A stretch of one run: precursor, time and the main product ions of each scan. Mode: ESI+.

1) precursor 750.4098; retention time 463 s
198.9522=9
579.4582=20
580.4670=9
683.3917=4
709.3821=100
710.3867=46
711.3809=56
712.3862=18

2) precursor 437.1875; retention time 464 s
194.0934=5
229.1363=17
267.0961=11
326.1934=6
435.2112=10
435.2593=6
437.1880=100

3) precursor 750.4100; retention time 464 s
198.9529=10
579.4595=24
580.4621=10
709.3829=100
710.3840=44
711.3809=61
712.3871=24
713.3835=4

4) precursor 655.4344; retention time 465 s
194.9818=4
244.1109=11
245.1005=5
417.2339=7
445.2680=30
446.2668=7
460.2903=100
461.2907=38
462.3013=8
467.4028=7
655.4324=95

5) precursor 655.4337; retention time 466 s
123.0099=4
244.1107=11
255.1222=5
283.2494=7
284.2474=3
445.2638=39
446.2737=9
460.2923=83
461.2963=36
462.3018=8
467.4024=6
655.4346=100

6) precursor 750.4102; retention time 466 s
198.9540=9
709.3832=100
710.3850=41
711.3825=56
712.3791=17

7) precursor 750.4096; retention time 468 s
198.9528=6
709.3835=100
710.3862=50
711.3816=57
712.3877=22
713.3910=5

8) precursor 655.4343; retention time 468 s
194.9820=6
213.1343=4
244.1130=15
255.1232=7
283.2522=8
445.2636=35
446.2771=6
460.2889=100
461.2926=28
462.2992=6
467.4039=5
537.4860=5
655.4355=94

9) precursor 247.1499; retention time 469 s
83.0239=4
107.0277=12
120.0507=4
124.0574=100
125.0617=7
148.0599=30
154.0477=6
165.0894=10

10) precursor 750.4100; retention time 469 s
709.3835=100
710.3867=54
711.3832=55
712.3865=21

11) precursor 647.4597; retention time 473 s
107.9348=3
147.0518=5
147.0897=7
189.1408=4
291.1035=6
347.1682=15
441.2851=31
442.2943=8
591.3914=5
608.4167=23
609.4185=7
610.4326=4
645.3377=3
645.4490=3
647.4590=100

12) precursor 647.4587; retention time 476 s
147.0904=8
194.9793=4
197.0632=3
291.1005=6
347.1683=19
348.1653=3
385.2292=5
403.2335=3
437.1884=2
441.2861=24
442.2873=6
591.3762=3
608.4183=14
609.4292=6
647.4602=100

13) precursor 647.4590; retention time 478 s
80.9126=4
147.0899=10
189.1420=3
237.0942=4
244.1134=6
291.1029=19
347.1672=18
348.1692=5
385.2155=7
403.2431=3
441.2890=16
442.2875=13
645.3729=4
645.4307=3
647.4594=100

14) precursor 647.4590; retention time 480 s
147.0938=4
158.9374=4
244.1157=4
291.1049=10
347.1664=26
348.1688=6
403.2408=5
441.2847=20
442.2898=9
591.3917=9
645.3625=5
645.4730=5
647.4596=100

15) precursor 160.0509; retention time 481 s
115.0222=26
117.0259=8
130.0364=100
131.0426=6
132.0510=16
143.0467=15
160.0505=14

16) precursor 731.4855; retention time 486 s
158.9352=5
176.9703=4
194.9820=100
230.0521=4
311.2812=5
497.2794=8
537.4840=15
538.4901=6
687.4414=4
731.4797=17

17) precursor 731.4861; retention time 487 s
90.9418=5
95.0505=5
194.9810=100
195.9837=6
212.0402=6
230.0513=23
283.2466=8
311.2831=11
497.2849=5
537.4863=22
538.4880=10
559.4649=5
687.4409=5
731.4848=26

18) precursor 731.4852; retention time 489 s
158.9392=5
176.9691=4
194.9813=100
196.9872=4
212.0406=9
230.0546=6
283.2518=4
311.2816=6
313.2672=5
497.2704=10
537.4849=11
538.4919=7
729.4425=4
731.4835=14

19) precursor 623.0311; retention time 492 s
125.9612=5
269.9211=5
287.9344=4
289.9286=8
290.9153=5
291.9242=6
329.9482=6
331.9437=14
333.9380=4
351.9499=9
353.9471=6
393.9622=28
395.9557=5
413.9706=16
415.9640=15
416.9531=5
455.9815=23
457.9752=6
475.9871=25
477.9854=37
540.0038=100
541.0033=11
558.0173=33
559.0262=4
602.0267=4
623.0331=79

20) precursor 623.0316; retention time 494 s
287.9344=4
289.9291=10
290.9148=5
291.9224=4
311.9347=6
331.9420=13
333.9387=5
351.9491=11
353.9448=5
373.9560=5
391.9698=4
393.9634=23
411.9750=5
413.9672=14
415.9678=14
455.9829=20
457.9776=9
475.9892=23
477.9849=40
540.0045=100
541.0065=9
558.0141=33
623.0312=85

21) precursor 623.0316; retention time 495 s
125.9649=5
289.9297=7
291.9264=5
329.9471=5
331.9431=15
351.9508=9
353.9496=6
391.9710=4
393.9627=28
395.9581=5
413.9730=15
415.9659=14
455.9797=18
457.9811=5
475.9870=26
477.9846=40
478.9786=5
540.0036=100
541.0036=10
558.0151=30
623.0311=96

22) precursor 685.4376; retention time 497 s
685.4374=100

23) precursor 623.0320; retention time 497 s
289.9313=7
291.9212=4
331.9414=10
351.9511=12
393.9632=21
395.9572=4
413.9683=16
415.9650=10
455.9802=20
457.9762=6
475.9879=17
477.9852=41
540.0037=100
541.0040=7
558.0142=33
623.0319=83

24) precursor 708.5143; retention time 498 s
439.1968=11
440.1915=7
495.2621=92
496.2652=27
497.2663=11
537.4903=5
551.3267=98
552.3311=36
553.3300=5
607.3892=100
608.3983=41
609.3985=13
663.4565=63
664.4610=40
665.4641=8

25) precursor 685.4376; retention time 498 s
685.4374=100

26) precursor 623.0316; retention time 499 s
269.9265=5
289.9303=7
290.9161=6
331.9446=11
333.9374=6
351.9521=7
393.9622=28
411.9722=6
413.9716=16
415.9651=12
455.9832=22
457.9768=6
475.9893=20
477.9837=38
540.0041=100
541.0058=9
558.0145=31
623.0325=89

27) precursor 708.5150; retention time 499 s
439.1965=21
440.2050=6
495.2631=85
496.2664=30
497.2733=7
537.4898=4
551.3264=100
552.3292=42
553.3298=7
607.3902=94
608.3928=38
609.3891=4
663.4536=58
664.4573=35
665.4612=7

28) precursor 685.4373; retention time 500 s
685.4371=100

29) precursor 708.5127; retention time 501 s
439.1969=20
495.2611=85
496.2631=27
551.3282=100
552.3305=35
553.3314=8
607.3909=89
608.3940=31
609.3962=6
663.4545=59
664.4574=36

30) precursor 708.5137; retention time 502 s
439.1985=17
495.2614=80
496.2662=37
497.2695=8
551.3269=100
552.3303=34
553.3391=8
607.3900=73
608.3942=47
609.3971=8
663.4567=50
664.4575=25
665.4599=7

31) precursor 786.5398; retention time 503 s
105.0378=63
106.0403=9
122.0665=78
123.0686=8
124.0572=100
125.0597=16
158.9405=4
439.1970=9
495.2597=35
496.2627=18
551.3271=70
552.3309=22
607.3917=71
608.3952=25
609.3956=6
663.4531=51
664.4571=23
665.4615=7
784.1896=5

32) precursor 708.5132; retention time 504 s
383.1341=6
439.1950=15
440.2022=5
495.2632=100
496.2654=30
497.2686=6
551.3266=96
552.3293=42
553.3313=7
607.3914=88
608.3925=36
609.3976=10
663.4556=60
664.4595=33
665.4609=9

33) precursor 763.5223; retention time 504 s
101.0379=100
102.0391=5
102.0942=5
226.9366=5
495.2617=11
551.3246=10
607.3964=11
663.4552=9
664.4584=6

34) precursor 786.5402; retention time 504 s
105.0374=61
106.0424=7
122.0662=66
123.0690=9
124.0575=100
125.0584=9
439.2003=10
495.2630=45
496.2699=16
497.2738=5
551.3260=63
552.3309=33
553.3362=5
607.3895=65
608.3915=23
609.3985=7
663.4529=53
664.4537=18

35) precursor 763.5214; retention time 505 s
101.0375=100
495.2600=14
551.3188=10
563.4730=5
607.3934=10
608.3937=7
663.4635=11

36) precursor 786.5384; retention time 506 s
105.0378=59
122.0663=59
123.0645=10
124.0574=100
125.0611=6
439.2016=7
495.2645=44
496.2656=10
551.3250=54
552.3278=16
553.3344=4
607.3893=64
608.3934=32
609.3984=4
663.4547=43
664.4562=24
665.4614=7

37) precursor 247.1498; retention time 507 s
107.0278=10
124.0573=100
125.0599=6
148.0604=28
165.0890=8

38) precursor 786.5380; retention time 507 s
103.0216=5
105.0377=68
122.0666=79
123.0675=10
124.0571=100
125.0536=10
439.1991=7
495.2647=38
496.2653=19
551.3267=59
552.3305=28
607.3914=67
608.3926=24
609.3901=5
663.4547=56
664.4561=26
665.4592=7

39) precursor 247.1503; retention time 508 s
107.0283=14
124.0574=100
125.0618=7
148.0601=26
165.0878=7

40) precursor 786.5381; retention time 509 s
105.0371=77
106.0402=9
122.0665=74
123.0676=7
124.0571=100
125.0597=11
439.2010=6
495.2650=54
496.2652=18
497.2700=5
551.3286=53
552.3303=24
553.3318=7
607.3901=54
608.3968=24
609.3954=5
610.4064=4
663.4555=51
664.4587=26
784.1252=7

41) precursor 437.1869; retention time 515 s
211.1249=5
326.1933=6
434.2045=5
434.2798=5
435.1939=5
437.1889=100

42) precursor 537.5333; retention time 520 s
158.9392=6
226.9325=5
281.2805=18
282.2652=100
283.2693=21
299.2938=19
300.2968=6

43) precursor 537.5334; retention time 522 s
90.9417=6
123.0113=5
158.9368=11
256.2468=5
281.2816=15
282.2647=100
283.2691=19
284.2773=5
299.2955=13

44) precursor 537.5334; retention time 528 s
90.9427=7
158.9397=8
226.9330=5
256.2469=9
281.2801=12
282.2651=100
283.2684=23
284.2715=6
299.2931=13
300.2988=5
311.2781=5

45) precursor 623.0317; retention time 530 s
158.9385=6
267.9250=5
269.9182=5
285.9428=4
287.9379=4
289.9316=8
291.9275=4
331.9417=16
373.9554=6
391.9676=5
393.9621=31
395.9599=5
413.9706=9
415.9699=12
455.9824=26
457.9778=9
475.9903=28
477.9865=35
478.9844=6
520.0045=4
540.0054=100
541.0036=8
558.0197=31
559.0173=5
623.0342=86

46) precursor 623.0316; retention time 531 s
158.9384=5
204.9559=4
269.9242=10
287.9330=6
289.9299=9
290.9082=4
291.9254=6
331.9406=16
333.9409=5
349.9562=8
351.9503=13
373.9570=7
393.9622=24
413.9700=15
415.9692=18
455.9809=15
457.9763=7
475.9923=23
477.9839=37
478.9926=5
540.0042=100
541.0030=6
558.0132=35
623.0318=87

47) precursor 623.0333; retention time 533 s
158.9380=5
226.9340=4
269.9216=6
287.9336=5
289.9270=5
311.2824=5
311.9383=5
331.9410=10
351.9521=5
353.9468=6
393.9623=19
413.9754=9
415.9650=13
455.9810=21
475.9920=20
477.9838=32
478.9778=6
540.0046=100
541.0075=8
558.0135=26
559.0156=6
623.0328=78

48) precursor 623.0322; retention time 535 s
90.9419=5
125.9628=5
175.0112=5
212.9903=5
216.9017=5
226.9327=7
245.9182=4
267.9265=5
289.9278=7
311.9357=5
331.9456=10
351.9518=11
353.9431=6
354.9290=5
373.9549=7
391.9660=5
393.9639=21
413.9688=16
415.9661=15
455.9840=19
457.9828=9
475.9918=22
477.9861=37
478.9781=6
540.0060=100
541.0029=10
558.0155=40
623.0295=88

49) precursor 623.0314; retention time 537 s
245.9226=5
289.9326=8
290.9165=5
331.9410=8
333.9327=6
351.9533=8
353.9450=5
371.9587=4
393.9615=20
411.9741=6
413.9673=11
415.9659=11
416.9485=4
455.9819=21
457.9724=5
475.9889=22
477.9849=34
540.0045=100
541.0072=9
558.0162=30
623.0320=100

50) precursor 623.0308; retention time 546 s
269.9265=5
274.9162=5
287.9333=5
289.9298=6
290.9146=5
291.9214=5
329.9484=6
331.9429=10
332.9246=4
333.9389=4
351.9513=14
352.9396=4
353.9501=4
373.9589=4
393.9633=28
395.9602=5
411.9742=5
413.9727=12
415.9691=13
455.9831=22
457.9764=4
475.9908=17
476.9919=4
477.9826=40
540.0044=100
541.0085=10
558.0120=30
623.0317=87

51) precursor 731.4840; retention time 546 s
158.9389=6
194.9815=100
195.9845=6
226.9315=12
537.4832=13
538.4823=5
687.4349=5
731.4894=13

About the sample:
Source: Micrococcus sp.
Mass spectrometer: impact HD
Setting: human skin isolate
Extract: SPE HLB, 100% MeOH elution
Medium: TSB
Material: culture extract of skin isolate
Study: Human Skin Microbiome Isolates
